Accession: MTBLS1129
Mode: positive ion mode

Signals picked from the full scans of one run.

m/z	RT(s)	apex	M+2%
530.327	240	3.5e4	-
658.148	240	3.2e4	-
657.898	240	3.1e4	-
529.535	240	2.3e4	-
648.145	240	2.2e4	-
666.637	240	2.1e4	-
653.150	240	2.1e4	-
878.516	240	1.9e4	-
667.387	240	1.9e4	-
526.722	240	1.7e4	-
530.525	240	1.5e4	-
644.139	240	1.5e4	-
515.512	240	1.5e4	-
653.876	240	1.4e4	-
880.496	240	1.3e4	-
869.874	240	1.3e4	-
653.626	240	1.3e4	-
882.181	240	1.0e4	-
673.914	240	9.2e4	-
891.537	240	8.7e4	-
538.140	240	6.9e4	-
534.527	240	6.9e4	-
529.337	240	5.5e4	-
530.126	240	5.3e4	-
538.729	240	5.2e4	-
668.419	240	3.9e4	-
531.127	240	3.8e4	-
669.154	240	3.3e4	-
669.405	240	3.1e4	-
554.732	240	2.8e4	-
893.524	240	2.6e4	-
664.155	240	2.5e4	-
535.521	240	2.3e4	-
659.154	240	2.3e4	-
554.535	240	2.3e4	-
666.388	240	2.2e4	-
554.934	240	1.9e4	-
664.884	240	1.9e4	-
664.634	240	1.9e4	-
655.396	240	1.8e4	-
678.390	240	1.6e4	-
518.918	240	1.5e4	-
666.134	240	1.5e4	-
538.509	240	1.5e4	-
884.883	240	1.4e4	-
519.118	240	1.4e4	-
535.105	240	9.5e3	-
667.663	240	8.4e4	-
541.752	240	8.0e4	-
906.213	240	7.8e4	-
543.133	240	7.6e4	-
551.544	240	7.3e4	-
537.740	240	7.3e4	-
543.536	240	6.6e4	-
539.134	240	5.2e4	-
659.404	240	4.4e4	-
538.343	240	3.8e4	-
659.654	240	3.5e4	-
533.129	240	3.3e4	-
563.539	240	3.2e4	-
675.162	240	2.7e4	-
677.143	240	2.4e4	-
531.326	240	2.4e4	-
527.725	240	2.4e4	-
544.326	240	2.3e4	-
675.892	240	2.2e4	-
907.865	240	2.2e4	-
675.643	240	2.0e4	-
688.903	240	2.0e4	-
539.334	240	1.8e4	-
527.925	240	1.7e4	-
895.172	240	1.6e4	-
543.912	240	1.2e4	-
896.861	240	9.8e3	-
546.545	241	8.6e4	-
551.937	241	7.9e4	-
547.736	241	7.7e4	-
678.673	241	7.7e4	-
674.408	241	7.5e4	-
538.931	241	6.3e4	-
547.534	241	6.1e4	-
547.937	241	5.3e4	-
539.933	241	4.4e4	-
547.148	241	4.1e4	-
552.539	241	3.4e4	-
680.411	241	3.4e4	-
540.135	241	3.4e4	-
680.165	241	3.4e4	-
670.660	241	3.2e4	-
563.339	241	3.1e4	-
536.527	241	2.8e4	-
553.131	241	2.5e4	-
548.135	241	2.4e4	-
686.168	241	2.2e4	-
543.737	241	2.1e4	-
536.730	241	2.1e4	-
688.146	241	2.0e4	-
686.896	241	2.0e4	-
553.315	241	1.6e4	-
556.117	241	1.4e4	-
686.644	241	1.3e4	-
695.927	241	9.2e4	-
556.542	241	9.2e4	-
555.350	241	8.8e4	-
921.220	241	8.6e4	-
689.676	241	7.8e4	-
921.556	241	6.9e4	-
556.341	241	6.5e4	-
548.738	241	5.3e4	-
556.743	241	4.8e4	-
569.353	241	4.4e4	-
681.415	241	4.3e4	-
690.429	241	4.2e4	-
545.334	241	3.9e4	-
572.344	241	3.7e4	-
548.938	241	3.5e4	-
691.170	241	3.1e4	-
690.919	241	2.9e4	-
688.416	241	2.7e4	-
699.408	241	2.5e4	-
564.927	241	2.1e4	-
697.654	241	2.0e4	-
710.913	241	1.9e4	-
697.901	241	1.8e4	-
700.685	242	8.3e4	-
565.550	242	7.9e4	-
565.144	242	7.8e4	-
935.565	242	7.4e4	-
568.357	242	6.9e4	-
564.757	242	5.7e4	-
701.437	242	5.4e4	-
555.951	242	4.6e4	-
580.953	242	4.4e4	-
557.744	242	3.9e4	-
702.177	242	3.8e4	-
708.183	242	3.7e4	-
701.925	242	3.2e4	-
554.341	242	3.2e4	-
692.673	242	3.1e4	-
548.538	242	3.0e4	-
697.177	242	2.8e4	-
545.536	242	2.8e4	-
681.163	242	2.5e4	-
708.663	242	2.1e4	-
699.150	242	2.1e4	-
708.912	242	2.1e4	-
711.692	242	7.9e4	-
573.563	242	6.9e4	-
557.543	242	6.8e4	-
950.239	242	6.4e4	-
562.945	242	5.9e4	-
589.953	242	5.4e4	-
578.154	242	5.2e4	-
554.139	242	4.9e4	-
712.446	242	4.6e4	-
570.529	242	4.0e4	-
574.553	242	3.5e4	-
721.421	242	3.1e4	-
570.929	242	2.7e4	-
582.532	242	2.7e4	-
573.730	242	2.6e4	-
553.939	242	2.3e4	-
732.928	242	2.3e4	-
570.328	242	2.2e4	-
583.161	242	9.0e4	-
566.349	242	8.0e4	-
566.549	242	6.2e4	-
598.760	242	5.8e4	-
964.915	242	5.6e4	-
586.961	242	5.5e4	-
598.562	242	5.4e4	-
563.147	242	4.7e4	-
598.958	242	4.4e4	-
703.428	242	4.1e4	-
724.438	242	4.1e4	-
713.182	242	3.7e4	-
703.679	242	3.7e4	-
719.184	242	3.4e4	-
572.147	242	3.2e4	-
710.164	242	2.8e4	-
719.669	242	2.7e4	-
719.916	242	2.5e4	-
579.134	242	2.4e4	-
732.441	242	2.3e4	-
721.167	242	2.1e4	-
583.535	242	2.0e4	-
575.933	242	1.9e4	-
582.366	243	9.3e4	-
577.162	243	9.2e4	-
722.696	243	7.6e4	-
575.354	243	7.3e4	-
587.761	243	6.4e4	-
571.752	243	6.2e4	-
607.563	243	5.7e4	-
571.951	243	4.5e4	-
579.331	243	3.9e4	-
571.548	243	3.7e4	-
575.554	243	3.6e4	-
734.457	243	3.4e4	-
714.688	243	3.3e4	-
